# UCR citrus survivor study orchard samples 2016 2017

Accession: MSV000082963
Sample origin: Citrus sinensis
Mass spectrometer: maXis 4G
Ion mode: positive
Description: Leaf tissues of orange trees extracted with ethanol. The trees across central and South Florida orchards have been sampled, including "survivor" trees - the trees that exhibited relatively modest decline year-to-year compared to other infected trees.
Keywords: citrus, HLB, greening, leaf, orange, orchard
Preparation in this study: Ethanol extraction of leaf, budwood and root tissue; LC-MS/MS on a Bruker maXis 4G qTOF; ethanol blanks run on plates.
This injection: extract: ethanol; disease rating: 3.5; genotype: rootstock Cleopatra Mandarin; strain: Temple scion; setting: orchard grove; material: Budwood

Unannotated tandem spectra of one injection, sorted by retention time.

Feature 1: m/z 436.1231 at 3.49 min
(105.035,16%)
(106.040,2%)
(129.017,2%)
(231.054,8%)
(232.048,2%)
(251.055,6%)
(260.047,2%)
(274.023,3%)
(274.070,100%)
(275.072,14%)
(276.077,2%)
(279.047,2%)
(297.058,9%)
(401.087,5%)
(436.125,65%)

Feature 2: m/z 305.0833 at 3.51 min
(93.068,3%)
(109.104,4%)
(122.058,4%)
(129.051,4%)
(131.046,19%)
(135.034,4%)
(145.100,4%)
(159.045,5%)
(173.061,5%)
(175.037,7%)
(184.092,4%)
(187.035,7%)
(188.045,4%)
(189.053,52%)
(197.069,5%)
(203.070,8%)
(203.181,5%)
(213.049,6%)
(215.092,4%)
(219.066,4%)
(221.189,3%)
(225.066,4%)
(235.039,9%)
(235.066,4%)
(239.058,5%)
(243.099,100%)
(244.103,3%)
(245.081,4%)
(253.085,7%)
(258.114,6%)
(259.096,4%)
(260.098,4%)
(279.044,4%)
(283.124,5%)
(287.066,5%)
(305.085,11%)

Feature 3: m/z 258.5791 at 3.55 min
(81.069,15%)
(84.959,61%)
(105.036,22%)
(149.053,26%)
(152.058,20%)
(161.059,55%)
(171.077,31%)
(176.071,15%)
(177.001,20%)
(177.052,17%)
(185.056,17%)
(187.073,15%)
(188.070,17%)
(189.054,59%)
(190.053,15%)
(193.002,15%)
(193.086,23%)
(201.051,15%)
(202.085,18%)
(203.069,16%)
(217.042,15%)
(225.062,21%)
(227.026,15%)
(227.069,45%)
(229.049,100%)
(230.052,15%)
(234.944,50%)
(235.959,40%)
(236.948,31%)
(238.069,18%)
(241.080,23%)
(243.065,36%)
(246.009,28%)
(247.076,66%)
(252.945,25%)
(256.075,20%)

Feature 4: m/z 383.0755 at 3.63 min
(105.033,100%)
(106.036,5%)
(371.673,3%)
(383.075,23%)

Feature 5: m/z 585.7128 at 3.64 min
(130.066,2%)
(149.096,2%)
(173.097,2%)
(201.160,2%)
(207.067,3%)
(252.104,2%)
(255.105,3%)
(312.153,2%)
(323.159,2%)
(326.162,2%)
(346.154,2%)
(354.654,10%)
(355.154,5%)
(356.119,2%)
(367.668,2%)
(369.961,3%)
(376.666,100%)
(377.169,34%)
(377.669,12%)
(378.157,4%)
(378.295,2%)
(402.171,2%)
(439.159,2%)
(583.158,2%)
(583.231,2%)

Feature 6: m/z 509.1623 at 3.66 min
(105.031,8%)
(127.035,7%)
(159.038,8%)
(163.076,11%)
(175.038,9%)
(189.053,27%)
(190.059,11%)
(198.105,7%)
(201.000,6%)
(201.058,8%)
(207.172,6%)
(217.044,9%)
(227.074,13%)
(231.097,24%)
(232.108,13%)
(243.100,28%)
(244.100,6%)
(245.080,95%)
(246.082,19%)
(259.084,11%)
(261.110,100%)
(285.145,7%)
(296.118,8%)
(315.048,7%)
(355.102,7%)
(399.225,10%)
(421.133,7%)
(444.267,7%)
(480.652,10%)
(486.108,8%)
(487.152,6%)
(493.134,46%)
(494.136,19%)
(500.662,8%)
(507.180,11%)
(507.213,15%)

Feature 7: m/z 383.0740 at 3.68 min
(77.037,14%)
(105.030,100%)
(121.030,25%)
(147.083,18%)
(186.985,14%)
(191.113,19%)
(196.073,19%)
(205.085,14%)
(207.069,30%)
(225.060,13%)
(231.115,12%)
(235.128,14%)
(245.062,15%)
(250.176,19%)
(251.111,17%)
(253.055,12%)
(257.081,13%)
(263.094,14%)
(283.104,14%)
(285.029,12%)
(289.071,13%)
(301.049,20%)
(302.110,18%)
(309.082,17%)
(312.076,14%)
(330.112,12%)
(331.041,15%)
(341.102,13%)
(343.078,16%)
(349.211,13%)
(349.333,17%)
(350.102,17%)
(354.090,14%)
(354.836,17%)
(358.137,13%)
(383.074,49%)

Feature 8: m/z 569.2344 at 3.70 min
(161.132,8%)
(175.072,6%)
(190.085,7%)
(191.132,6%)
(199.108,5%)
(203.036,8%)
(207.067,13%)
(230.087,5%)
(350.114,5%)
(361.208,13%)
(405.204,22%)
(421.190,5%)
(421.226,6%)
(422.236,8%)
(425.225,5%)
(429.145,6%)
(447.207,8%)
(465.223,100%)
(466.225,17%)
(467.223,5%)
(471.230,5%)
(479.177,5%)
(479.250,7%)
(507.177,7%)
(507.238,14%)
(518.205,11%)
(525.169,8%)
(527.206,6%)
(548.220,7%)
(548.718,8%)
(549.212,9%)
(557.220,23%)
(557.739,9%)
(566.726,9%)
(567.223,7%)
(569.239,60%)

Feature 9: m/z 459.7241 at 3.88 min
(145.062,2%)
(187.089,2%)
(193.100,2%)
(194.017,2%)
(194.054,2%)
(207.067,2%)
(227.158,2%)
(241.119,2%)
(248.058,2%)
(267.117,2%)
(268.037,2%)
(278.142,2%)
(281.139,2%)
(295.359,2%)
(312.148,2%)
(313.131,3%)
(320.057,2%)
(320.663,2%)
(336.141,2%)
(351.655,2%)
(353.119,3%)
(353.667,2%)
(380.193,2%)
(385.045,2%)
(388.689,3%)
(396.192,3%)
(402.696,2%)
(411.197,3%)
(415.175,2%)
(425.149,2%)
(425.213,2%)
(431.150,2%)
(445.730,6%)
(446.216,3%)
(446.733,3%)
(459.723,100%)

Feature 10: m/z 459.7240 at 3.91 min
(126.052,1%)
(177.094,1%)
(180.092,1%)
(208.094,1%)
(225.010,1%)
(230.021,1%)
(244.104,1%)
(266.137,1%)
(267.144,1%)
(304.131,1%)
(305.078,1%)
(307.092,1%)
(308.092,1%)
(314.665,1%)
(315.667,2%)
(323.143,1%)
(327.147,1%)
(330.134,1%)
(351.128,1%)
(353.659,3%)
(354.166,3%)
(359.161,1%)
(360.672,2%)
(361.178,1%)
(361.232,1%)
(362.669,1%)
(396.192,4%)
(402.196,1%)
(410.208,1%)
(410.704,1%)
(445.728,5%)
(446.230,4%)
(446.730,1%)
(450.714,2%)
(452.739,1%)
(459.724,100%)

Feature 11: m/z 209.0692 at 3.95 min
(95.909,10%)
(97.991,14%)
(115.999,32%)
(120.949,11%)
(125.983,8%)
(131.047,8%)
(131.973,29%)
(133.057,13%)
(134.013,14%)
(143.995,19%)
(153.067,7%)
(155.061,10%)
(156.973,10%)
(159.046,8%)
(162.005,22%)
(171.086,8%)
(174.995,8%)
(175.034,22%)
(177.044,8%)
(181.094,8%)
(183.035,10%)
(184.970,30%)
(187.078,9%)
(188.781,12%)
(189.053,7%)
(196.089,8%)
(196.765,8%)
(199.016,7%)
(199.083,8%)
(200.036,9%)
(200.059,10%)
(201.049,12%)
(203.074,26%)
(204.073,8%)
(209.068,100%)

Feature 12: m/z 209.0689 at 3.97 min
(82.107,18%)
(93.066,12%)
(97.993,54%)
(116.002,33%)
(125.981,18%)
(131.976,11%)
(143.995,29%)
(155.046,9%)
(155.058,14%)
(157.022,32%)
(157.108,19%)
(158.018,14%)
(158.035,12%)
(162.003,14%)
(171.046,12%)
(175.035,9%)
(176.977,10%)
(184.968,59%)
(185.988,13%)
(186.031,16%)
(186.056,21%)
(186.971,11%)
(187.040,21%)
(187.109,10%)
(189.060,27%)
(195.058,13%)
(197.056,12%)
(198.060,26%)
(199.994,11%)
(200.883,11%)
(201.052,34%)
(209.070,100%)

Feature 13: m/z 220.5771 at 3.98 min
(84.952,16%)
(87.044,65%)
(95.082,16%)
(97.989,14%)
(113.961,15%)
(116.001,14%)
(128.062,14%)
(129.071,15%)
(130.076,13%)
(131.047,15%)
(131.973,24%)
(138.101,16%)
(139.009,16%)
(144.994,15%)
(145.097,9%)
(146.976,13%)
(147.988,14%)
(151.044,17%)
(159.041,14%)
(160.005,9%)
(172.063,17%)
(177.031,14%)
(187.046,21%)
(189.051,59%)
(190.047,13%)
(196.054,14%)
(199.075,9%)
(199.995,12%)
(201.055,25%)
(201.162,9%)
(203.067,12%)
(205.143,53%)
(208.052,100%)
(209.050,11%)
(209.078,14%)
(219.070,26%)

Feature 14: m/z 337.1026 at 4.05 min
(112.074,8%)
(116.982,7%)
(156.090,8%)
(173.097,8%)
(187.020,9%)
(191.084,8%)
(193.000,5%)
(203.068,5%)
(203.107,9%)
(207.005,6%)
(209.041,6%)
(211.062,6%)
(235.164,5%)
(247.010,6%)
(267.092,5%)
(282.091,8%)
(284.084,5%)
(284.174,8%)
(285.982,7%)
(288.908,7%)
(291.018,5%)
(295.017,6%)
(296.294,8%)
(298.899,9%)
(301.091,8%)
(305.121,5%)
(306.105,10%)
(308.907,7%)
(309.074,7%)
(312.061,7%)
(316.056,7%)
(317.027,8%)
(324.167,10%)
(325.855,7%)
(333.148,10%)
(337.106,100%)

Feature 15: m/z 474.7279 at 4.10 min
(83.053,4%)
(103.039,3%)
(174.075,3%)
(185.058,3%)
(196.064,3%)
(206.094,5%)
(207.070,3%)
(221.046,5%)
(254.047,3%)
(263.005,3%)
(263.118,3%)
(278.156,4%)
(280.044,3%)
(282.116,3%)
(282.170,3%)
(301.142,3%)
(306.136,3%)
(311.079,3%)
(325.126,4%)
(328.030,3%)
(340.668,3%)
(350.128,7%)
(377.145,3%)
(411.202,4%)
(417.224,4%)
(431.147,3%)
(444.869,3%)
(459.720,5%)
(460.741,4%)
(461.233,3%)
(465.716,5%)
(466.215,4%)
(471.755,3%)
(472.258,3%)
(472.867,5%)
(474.730,100%)

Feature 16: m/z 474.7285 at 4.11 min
(147.043,2%)
(163.036,2%)
(163.113,1%)
(175.040,2%)
(196.091,1%)
(201.153,1%)
(240.948,1%)
(248.182,1%)
(251.097,1%)
(281.114,1%)
(285.147,1%)
(305.122,2%)
(309.862,1%)
(340.667,1%)
(351.114,1%)
(354.653,2%)
(366.413,1%)
(367.110,1%)
(367.659,1%)
(381.181,1%)
(408.220,1%)
(425.203,1%)
(431.136,2%)
(439.526,1%)
(459.726,2%)
(460.722,3%)
(465.681,2%)
(465.721,9%)
(466.225,7%)
(466.730,1%)
(467.247,1%)
(468.252,2%)
(469.372,1%)
(472.704,1%)
(473.186,2%)
(474.729,100%)

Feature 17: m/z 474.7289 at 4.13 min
(121.031,1%)
(173.094,1%)
(190.087,1%)
(199.075,1%)
(207.080,2%)
(302.120,1%)
(306.118,2%)
(310.143,1%)
(326.102,2%)
(327.084,1%)
(330.995,1%)
(331.133,2%)
(367.670,2%)
(368.168,2%)
(396.200,2%)
(404.199,2%)
(411.683,1%)
(415.166,1%)
(423.718,2%)
(426.225,2%)
(431.950,1%)
(445.228,1%)
(459.728,2%)
(460.729,2%)
(461.236,2%)
(465.721,4%)
(466.226,6%)
(466.730,2%)
(467.247,2%)
(467.744,4%)
(468.228,2%)
(472.091,1%)
(472.199,2%)
(473.056,1%)
(473.214,1%)
(474.729,100%)

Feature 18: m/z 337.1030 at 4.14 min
(121.097,7%)
(123.079,10%)
(124.016,5%)
(127.039,6%)
(131.080,5%)
(144.090,5%)
(145.063,6%)
(149.078,4%)
(159.077,7%)
(159.114,8%)
(161.131,28%)
(162.130,8%)
(173.141,6%)
(179.142,11%)
(191.182,5%)
(201.161,9%)
(215.141,8%)
(219.172,15%)
(221.102,8%)
(239.070,12%)
(253.074,7%)
(269.914,6%)
(273.076,4%)
(282.091,5%)
(285.102,8%)
(294.916,16%)
(297.108,7%)
(304.049,6%)
(312.936,5%)
(314.934,8%)
(317.064,5%)
(321.048,5%)
(328.151,5%)
(333.123,8%)
(335.087,5%)
(337.105,100%)

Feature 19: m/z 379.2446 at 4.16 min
(130.134,4%)
(145.107,2%)
(153.034,4%)
(160.118,2%)
(168.055,4%)
(174.941,4%)
(176.041,4%)
(213.090,4%)
(225.111,3%)
(234.979,4%)
(238.926,4%)
(261.121,3%)
(275.092,3%)
(277.178,37%)
(278.179,4%)
(279.180,3%)
(294.881,4%)
(301.138,4%)
(307.096,3%)
(318.109,3%)
(328.123,4%)
(335.149,3%)
(337.098,3%)
(341.164,3%)
(341.242,3%)
(345.992,3%)
(346.133,5%)
(351.828,6%)
(355.154,3%)
(356.885,4%)
(359.669,3%)
(360.086,3%)
(370.141,3%)
(375.196,3%)
(377.227,4%)
(379.243,100%)

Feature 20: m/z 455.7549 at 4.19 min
(86.095,100%)
(87.097,4%)
(136.075,10%)
(137.074,5%)
(144.054,4%)
(150.855,4%)
(161.059,4%)
(167.069,7%)
(197.129,6%)
(209.084,4%)
(213.158,6%)
(214.113,4%)
(225.128,4%)
(231.028,4%)
(233.130,4%)
(234.141,4%)
(242.111,8%)
(250.116,4%)
(311.161,5%)
(321.151,8%)
(339.165,11%)
(349.680,4%)
(350.175,4%)
(360.201,5%)
(374.203,4%)
(390.197,4%)
(391.202,4%)
(406.217,10%)
(407.138,4%)
(407.735,4%)
(410.241,6%)
(420.220,4%)
(421.185,4%)
(425.131,7%)
(438.228,8%)
(455.752,13%)

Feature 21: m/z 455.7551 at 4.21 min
(86.095,100%)
(87.097,7%)
(140.079,8%)
(155.076,12%)
(190.069,7%)
(225.106,8%)
(233.126,14%)
(242.109,9%)
(252.130,8%)
(254.155,8%)
(261.115,8%)
(293.273,7%)
(311.174,11%)
(314.193,8%)
(321.154,11%)
(323.091,7%)
(325.690,9%)
(339.083,6%)
(339.164,18%)
(342.174,9%)
(349.671,11%)
(356.191,13%)
(360.186,7%)
(390.210,19%)
(391.214,7%)
(399.219,12%)
(399.718,9%)
(406.217,13%)
(408.226,7%)
(410.240,11%)
(420.226,9%)
(426.294,7%)
(438.234,12%)
(453.179,11%)
(453.270,7%)
(455.749,11%)

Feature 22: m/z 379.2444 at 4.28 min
(99.979,3%)
(119.083,3%)
(123.039,3%)
(129.016,4%)
(132.061,3%)
(159.079,3%)
(165.065,3%)
(210.112,6%)
(226.072,5%)
(228.044,3%)
(230.094,4%)
(249.086,3%)
(273.892,4%)
(274.057,3%)
(275.074,4%)
(275.156,4%)
(277.181,11%)
(278.185,9%)
(282.931,3%)
(283.139,3%)
(285.082,3%)
(288.085,4%)
(290.166,4%)
(297.101,3%)
(301.079,3%)
(309.076,3%)
(338.175,5%)
(338.921,3%)
(346.099,3%)
(347.117,7%)
(348.069,3%)
(355.876,5%)
(369.041,3%)
(377.155,3%)
(377.223,4%)
(379.243,100%)

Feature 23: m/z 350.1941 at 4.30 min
(110.028,11%)
(145.098,9%)
(161.008,6%)
(182.079,11%)
(185.097,8%)
(188.075,5%)
(189.054,100%)
(190.062,12%)
(207.083,12%)
(213.074,9%)
(217.083,12%)
(249.026,6%)
(249.094,6%)
(254.089,9%)
(257.070,12%)
(259.052,6%)
(259.095,96%)
(260.103,6%)
(261.094,6%)
(273.041,5%)
(273.061,7%)
(285.187,7%)
(288.031,7%)
(289.082,10%)
(304.158,9%)
(304.953,7%)
(319.091,6%)
(320.902,7%)
(323.183,6%)
(324.082,12%)
(326.179,7%)
(326.971,5%)
(331.109,13%)
(333.234,6%)
(340.140,8%)
(348.089,10%)

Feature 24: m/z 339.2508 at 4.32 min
(95.085,14%)
(137.136,13%)
(147.044,9%)
(155.089,9%)
(156.018,10%)
(159.120,21%)
(160.119,36%)
(161.130,17%)
(163.111,11%)
(172.128,13%)
(173.132,11%)
(177.129,25%)
(201.163,54%)
(202.161,12%)
(207.066,11%)
(213.093,10%)
(217.076,11%)
(219.091,11%)
(219.172,54%)
(227.022,11%)
(239.011,10%)
(260.001,11%)
(266.128,11%)
(267.213,9%)
(270.086,13%)
(274.048,11%)
(275.047,10%)
(282.092,11%)
(294.993,9%)
(297.074,66%)
(298.080,13%)
(299.997,12%)
(315.081,27%)
(320.061,12%)
(337.104,100%)
(339.254,62%)

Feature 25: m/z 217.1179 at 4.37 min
(85.062,5%)
(111.120,10%)
(121.104,9%)
(161.039,6%)
(193.056,7%)
(193.100,13%)
(197.076,7%)
(203.136,6%)
(204.148,6%)
(210.094,7%)
(214.045,7%)
(215.055,7%)
(217.115,100%)

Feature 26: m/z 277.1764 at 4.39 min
(95.086,3%)
(133.103,4%)
(142.999,4%)
(147.114,4%)
(151.037,2%)
(168.004,4%)
(174.091,3%)
(183.004,4%)
(185.093,3%)
(189.053,4%)
(195.950,4%)
(198.004,5%)
(198.991,2%)
(209.069,3%)
(212.113,6%)
(212.915,3%)
(213.911,2%)
(217.084,3%)
(219.101,3%)
(221.045,9%)
(227.063,5%)
(230.997,3%)
(231.105,7%)
(234.950,14%)
(235.944,3%)
(239.058,3%)
(252.941,5%)
(252.968,8%)
(253.962,2%)
(256.158,3%)
(257.947,4%)
(259.097,8%)
(261.185,3%)
(264.063,4%)
(266.157,2%)
(277.176,100%)

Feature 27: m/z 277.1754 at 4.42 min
(76.972,2%)
(107.066,2%)
(150.029,2%)
(161.130,2%)
(164.024,2%)
(167.912,2%)
(173.064,2%)
(177.051,2%)
(183.858,2%)
(188.975,3%)
(189.053,4%)
(199.108,2%)
(202.031,2%)
(203.176,3%)
(211.985,3%)
(214.996,2%)
(216.068,2%)
(221.043,7%)
(234.952,4%)
(235.953,2%)
(241.080,2%)
(243.095,2%)
(246.084,2%)
(252.964,7%)
(253.009,2%)
(253.969,2%)
(254.080,3%)
(254.952,4%)
(257.962,3%)
(258.138,2%)
(259.096,15%)
(260.094,2%)
(261.105,6%)
(262.907,2%)
(269.095,2%)
(277.175,100%)

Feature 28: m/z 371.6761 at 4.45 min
(131.049,2%)
(171.079,3%)
(207.063,5%)
(217.074,3%)
(235.101,4%)
(249.027,3%)
(257.107,5%)
(262.111,4%)
(264.075,3%)
(270.122,3%)
(282.083,2%)
(285.147,2%)
(293.135,2%)
(296.107,2%)
(303.084,3%)
(307.120,2%)
(326.667,3%)
(328.169,4%)
(329.135,3%)
(329.375,2%)
(331.662,2%)
(340.660,8%)
(341.157,7%)
(342.142,2%)
(346.134,2%)
(348.680,3%)
(349.179,2%)
(349.659,12%)
(350.166,6%)
(351.156,2%)
(359.170,2%)
(363.111,3%)
(371.674,100%)

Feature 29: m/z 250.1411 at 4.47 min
(107.051,18%)
(108.049,10%)
(115.054,7%)
(131.049,5%)
(132.052,12%)
(133.820,5%)
(134.057,6%)
(135.065,16%)
(143.089,8%)
(145.067,12%)
(147.067,7%)
(158.073,5%)
(159.083,4%)
(160.088,9%)
(166.085,100%)
(167.065,4%)
(167.089,10%)
(170.069,5%)
(171.073,6%)
(172.074,6%)
(173.096,14%)
(174.096,4%)
(174.115,7%)
(174.144,8%)
(186.091,10%)
(190.049,7%)
(190.076,14%)
(200.108,5%)
(205.050,5%)
(209.101,6%)
(232.134,65%)
(233.034,5%)
(233.136,18%)
(233.897,5%)
(234.140,5%)
(250.143,15%)

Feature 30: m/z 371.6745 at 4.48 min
(81.031,3%)
(103.095,4%)
(119.082,3%)
(121.063,4%)
(159.077,3%)
(161.017,4%)
(183.069,5%)
(190.069,4%)
(196.066,4%)
(206.116,4%)
(207.064,5%)
(209.036,3%)
(211.093,6%)
(229.048,4%)
(229.079,3%)
(240.103,4%)
(261.026,4%)
(266.131,3%)
(296.164,3%)
(307.152,5%)
(310.182,3%)
(326.663,5%)
(327.155,5%)
(328.145,3%)
(330.164,3%)
(330.660,3%)
(335.658,5%)
(340.659,10%)
(341.141,4%)
(349.663,7%)
(350.169,3%)
(353.656,4%)
(363.153,3%)
(364.683,4%)
(371.676,100%)

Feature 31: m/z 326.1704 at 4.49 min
(105.033,13%)
(106.035,6%)
(124.989,8%)
(145.020,6%)
(177.041,6%)
(201.096,6%)
(202.120,3%)
(202.963,8%)
(233.031,7%)
(239.069,6%)
(243.176,7%)
(254.005,9%)
(255.062,6%)
(255.889,5%)
(267.102,8%)
(271.035,6%)
(271.091,6%)
(281.226,7%)
(283.135,5%)
(283.909,5%)
(285.107,12%)
(294.100,15%)
(297.064,6%)
(297.110,5%)
(298.921,6%)
(301.038,4%)
(301.109,14%)
(301.889,11%)
(304.977,9%)
(305.100,8%)
(308.156,6%)
(313.084,6%)
(324.085,8%)
(326.172,100%)

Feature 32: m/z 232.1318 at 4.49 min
(99.045,7%)
(131.046,26%)
(134.057,7%)
(142.071,14%)
(145.066,11%)
(149.015,9%)
(155.093,11%)
(156.058,7%)
(157.054,6%)
(159.076,11%)
(160.083,6%)
(161.084,5%)
(170.070,7%)
(171.077,36%)
(172.111,9%)
(173.094,52%)
(174.087,8%)
(175.037,15%)
(184.961,11%)
(185.085,9%)
(186.045,7%)
(186.073,9%)
(186.095,19%)
(187.103,5%)
(190.054,7%)
(190.091,39%)
(191.085,8%)
(193.085,6%)
(198.117,5%)
(200.099,9%)
(201.110,7%)
(202.096,7%)
(211.989,7%)
(212.141,9%)
(215.096,9%)
(232.133,100%)

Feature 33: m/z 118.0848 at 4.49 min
(106.990,5%)
(108.030,5%)
(118.084,100%)

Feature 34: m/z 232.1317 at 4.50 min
(115.040,7%)
(117.067,7%)
(130.076,6%)
(131.048,23%)
(144.061,7%)
(145.063,9%)
(145.105,5%)
(146.065,7%)
(158.074,4%)
(159.075,11%)
(160.085,14%)
(162.996,5%)
(171.080,12%)
(172.047,5%)
(173.096,16%)
(173.127,5%)
(174.099,11%)
(182.099,12%)
(184.072,8%)
(185.092,7%)
(186.099,14%)
(190.082,22%)
(190.110,5%)
(201.094,5%)
(203.116,5%)
(208.059,8%)
(210.100,8%)
(212.143,9%)
(226.951,6%)
(232.133,100%)

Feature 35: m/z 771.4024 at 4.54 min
(159.091,19%)
(160.091,4%)
(187.083,6%)
(187.106,5%)
(201.123,7%)
(227.151,4%)
(241.118,3%)
(255.144,8%)
(272.174,5%)
(273.182,4%)
(282.177,6%)
(285.101,3%)
(286.144,9%)
(298.140,5%)
(300.167,8%)
(338.148,5%)
(354.210,5%)
(355.161,9%)
(357.189,4%)
(373.173,9%)
(454.223,13%)
(468.251,4%)
(472.216,5%)
(472.239,5%)
(473.225,4%)
(486.262,9%)
(557.318,5%)
(560.228,3%)
(585.328,4%)
(640.308,6%)
(672.344,4%)
(743.411,4%)
(753.388,14%)
(754.403,6%)
(755.397,4%)
(771.403,100%)

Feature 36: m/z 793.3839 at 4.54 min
(117.069,6%)
(195.082,5%)
(213.088,12%)
(231.098,7%)
(235.101,7%)
(244.130,7%)
(245.119,6%)
(255.145,5%)
(257.036,5%)
(265.131,5%)
(310.058,5%)
(314.064,5%)
(341.994,5%)
(358.074,5%)
(360.078,5%)
(377.085,6%)
(396.180,9%)
(453.194,6%)
(477.966,5%)
(541.666,6%)
(610.329,7%)
(658.778,5%)
(662.835,7%)
(675.315,5%)
(675.858,5%)
(709.328,5%)
(717.544,5%)
(731.388,7%)
(735.383,6%)
(744.718,5%)
(746.348,5%)
(753.364,7%)
(763.388,8%)
(775.372,5%)
(791.375,5%)
(793.382,100%)

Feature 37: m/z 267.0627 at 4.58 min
(85.065,49%)
(117.928,45%)
(147.066,55%)
(150.014,42%)
(169.063,36%)
(176.110,34%)
(180.959,42%)
(182.066,57%)
(183.902,38%)
(189.113,45%)
(204.036,42%)
(211.089,28%)
(234.103,79%)
(237.091,47%)
(242.941,45%)
(246.084,51%)
(251.166,51%)
(251.194,100%)
(265.098,38%)
(265.214,42%)

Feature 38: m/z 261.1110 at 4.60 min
(85.064,21%)
(137.025,42%)
(139.045,28%)
(145.063,34%)
(151.026,20%)
(151.107,25%)
(159.119,33%)
(160.037,24%)
(161.061,28%)
(177.049,34%)
(183.042,35%)
(189.053,71%)
(190.059,76%)
(196.931,51%)
(197.056,20%)
(199.926,25%)
(202.023,25%)
(203.067,100%)
(203.104,46%)
(205.042,21%)
(214.095,22%)
(215.135,33%)
(217.046,29%)
(220.989,44%)
(228.073,85%)
(229.034,40%)
(232.921,25%)
(233.005,25%)
(236.948,32%)
(243.109,72%)
(245.077,13%)
(249.060,20%)
(259.077,24%)
(259.099,26%)

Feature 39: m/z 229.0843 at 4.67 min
(97.992,3%)
(141.829,4%)
(141.859,2%)
(142.028,2%)
(142.126,4%)
(155.080,5%)
(156.142,5%)
(158.077,6%)
(158.996,4%)
(169.987,5%)
(172.045,5%)
(173.063,3%)
(173.085,9%)
(175.037,14%)
(176.032,5%)
(180.038,5%)
(181.948,3%)
(182.999,4%)
(185.043,6%)
(186.954,5%)
(189.056,4%)
(198.112,7%)
(199.058,5%)
(200.033,6%)
(201.969,5%)
(203.006,3%)
(211.123,3%)
(212.081,4%)
(214.066,4%)
(229.087,100%)

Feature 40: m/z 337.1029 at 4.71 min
(95.009,11%)
(114.964,10%)
(131.084,8%)
(135.116,8%)
(148.047,12%)
(152.073,9%)
(159.115,11%)
(161.009,12%)
(168.052,8%)
(171.080,10%)
(178.079,11%)
(186.069,12%)
(199.077,10%)
(203.031,11%)
(215.203,9%)
(229.097,16%)
(235.081,9%)
(236.125,11%)
(245.081,10%)
(249.067,14%)
(251.140,9%)
(252.099,10%)
(256.089,11%)
(269.905,9%)
(274.100,9%)
(282.093,57%)
(294.104,24%)
(298.052,12%)
(300.777,10%)
(315.129,39%)
(315.247,10%)
(318.869,11%)
(323.119,9%)
(329.142,10%)
(335.064,12%)
(337.105,100%)
